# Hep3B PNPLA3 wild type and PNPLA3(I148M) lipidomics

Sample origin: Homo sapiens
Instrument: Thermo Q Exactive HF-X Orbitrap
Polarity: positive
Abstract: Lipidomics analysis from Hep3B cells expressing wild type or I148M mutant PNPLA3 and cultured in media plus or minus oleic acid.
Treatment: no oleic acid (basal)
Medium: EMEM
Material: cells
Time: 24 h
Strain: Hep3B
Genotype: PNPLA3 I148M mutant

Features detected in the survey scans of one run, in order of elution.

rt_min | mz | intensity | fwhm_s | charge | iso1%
21.75 | 1982.914 | 3.5e6 | 4 | - | -
21.75 | 1332.235 | 2.9e6 | 4 | - | -
21.75 | 1331.230 | 2.0e6 | 5 | - | -
21.75 | 1951.868 | 1.9e6 | 4 | - | -
21.75 | 302.791 | 1.2e6 | 20 | - | -
21.75 | 219.767 | 8.9e5 | 5 | - | -
21.76 | 1309.251 | 6.9e6 | 4 | 1 | 85
21.76 | 217.195 | 4.1e6 | 7 | 1 | 17
21.76 | 1975.869 | 2.8e6 | 4 | - | -
21.76 | 245.226 | 2.7e6 | 6 | - | -
21.76 | 219.760 | 1.8e6 | 4 | - | -
21.76 | 207.211 | 1.7e6 | 5 | - | -
21.76 | 219.649 | 1.5e6 | 4 | - | -
21.78 | 247.242 | 7.3e6 | 6 | 1 | 17
21.78 | 273.257 | 6.6e6 | 6 | 1 | 26
21.78 | 233.226 | 6.3e6 | 5 | 1 | 20
21.78 | 203.179 | 5.8e6 | 6 | 1 | 19
21.78 | 219.211 | 5.7e6 | 5 | 1 | 13
21.78 | 229.195 | 5.5e6 | 7 | 1 | 20
21.78 | 371.433 | 5.3e6 | 6 | - | -
21.78 | 201.164 | 5.1e6 | 6 | 1 | 24
21.78 | 367.287 | 5.0e6 | 6 | - | -
21.78 | 313.289 | 4.1e6 | 5 | 1 | 28
21.78 | 261.258 | 3.5e6 | 6 | 1 | 24
21.78 | 214.392 | 2.8e6 | 24 | - | -
21.78 | 285.257 | 2.8e6 | 6 | - | -
21.78 | 651.607 | 2.4e6 | 5 | 1 | 51
21.78 | 205.195 | 2.4e6 | 6 | - | -
21.78 | 221.226 | 2.3e6 | 5 | - | -
21.78 | 327.304 | 2.1e6 | 6 | - | -
21.78 | 299.273 | 2.0e6 | 6 | - | -
21.78 | 255.211 | 1.6e6 | 7 | - | -
21.78 | 368.281 | 1.6e6 | 7 | - | -
21.78 | 235.242 | 1.5e6 | 5 | - | -
21.78 | 1060.926 | 1.2e6 | 6 | - | -
21.78 | 241.195 | 1.1e6 | 6 | - | -
21.78 | 231.211 | 1.1e6 | 8 | - | -
21.78 | 249.257 | 7.0e5 | 9 | - | -
21.79 | 673.589 | 2.5e6 | 7 | 1 | 58
21.79 | 218.978 | 2.1e6 | 4 | - | -
21.79 | 219.089 | 1.8e6 | 4 | - | -
21.79 | 372.446 | 1.5e6 | 8 | - | -
21.79 | 218.866 | 1.3e6 | 4 | 3 | 58
21.79 | 1027.911 | 1.3e6 | 17 | - | -
21.79 | 852.799 | 1.1e6 | 12 | - | -
21.79 | 681.483 | 9.0e5 | 16 | - | -
21.81 | 1324.181 | 4.0e6 | 4 | 1 | 98
21.81 | 1035.913 | 2.8e6 | 10 | - | -
21.81 | 647.597 | 1.2e6 | 4 | - | -
21.81 | 724.660 | 1.1e6 | 8 | - | -
21.82 | 951.835 | 1.2e6 | 7 | 1 | 48
21.84 | 1062.941 | 5.7e6 | 5 | 1 | 82
21.84 | 998.911 | 4.2e6 | 5 | 1 | 72
21.84 | 1333.248 | 2.4e6 | 4 | - | -
21.84 | 925.819 | 1.7e6 | 4 | 1 | 72
21.84 | 724.515 | 6.4e5 | 6 | - | -
21.84 | 381.352 | 6.2e5 | 4 | - | -
21.85 | 1300.262 | 6.0e6 | 4 | 1 | 97
21.85 | 1276.192 | 2.4e6 | 4 | 1 | 86
21.85 | 664.457 | 2.2e6 | 25 | 1 | 25
21.85 | 680.480 | 2.0e6 | 10 | - | -
21.85 | 482.405 | 1.6e6 | 124 | - | -
21.85 | 1398.286 | 1.0e6 | 6 | - | -
21.85 | 725.609 | 9.9e5 | 13 | - | -
21.85 | 904.830 | 9.8e5 | 5 | - | -
21.85 | 565.567 | 9.4e5 | 192 | - | -
21.85 | 968.883 | 9.1e5 | 7 | - | -
21.85 | 1053.929 | 6.7e5 | 4 | - | -
21.87 | 1034.911 | 3.5e6 | 10 | - | -
21.87 | 625.591 | 1.0e6 | 4 | - | -
21.87 | 600.468 | 9.6e5 | 193 | - | -
21.87 | 571.461 | 6.1e5 | 4 | - | -
21.88 | 1897.744 | 6.0e6 | 5 | 1 | 80
21.88 | 210.306 | 4.1e6 | 4 | - | -
21.88 | 993.935 | 2.9e6 | 4 | 1 | 76
21.88 | 210.194 | 2.9e6 | 4 | 3 | 51
21.88 | 729.659 | 2.6e6 | 204 | 1 | 65
21.88 | 301.288 | 2.6e6 | 6 | - | -
21.88 | 737.696 | 1.7e6 | 5 | 1 | 66
21.88 | 386.378 | 1.4e6 | 5 | - | -
21.88 | 210.424 | 1.4e6 | 4 | - | -
21.88 | 1290.209 | 1.3e6 | 5 | - | -
21.88 | 367.336 | 9.8e5 | 4 | - | -
21.90 | 1931.819 | 4.7e6 | 4 | 1 | 173
21.90 | 210.417 | 3.1e6 | 4 | - | -
21.90 | 1291.212 | 1.9e6 | 6 | - | -
21.90 | 210.312 | 1.9e6 | 4 | - | -
21.90 | 369.224 | 1.5e6 | 7 | - | -
21.90 | 1005.857 | 1.0e6 | 17 | - | -
21.90 | 1033.967 | 9.3e5 | 4 | 1 | 74
21.90 | 1995.852 | 9.1e5 | 7 | 1 | 143
21.90 | 210.535 | 7.4e5 | 4 | - | -
21.91 | 663.453 | 4.3e6 | 16 | - | -
21.91 | 1272.154 | 3.8e6 | 5 | 1 | 106
21.91 | 751.636 | 3.3e6 | 5 | 1 | 70
21.91 | 1024.928 | 1.1e6 | 6 | - | -
21.91 | 628.499 | 1.1e6 | 193 | - | -
21.91 | 864.838 | 1.1e6 | 5 | - | -
21.91 | 637.624 | 8.0e5 | 191 | - | -
21.93 | 1008.895 | 5.5e6 | 5 | 1 | 80
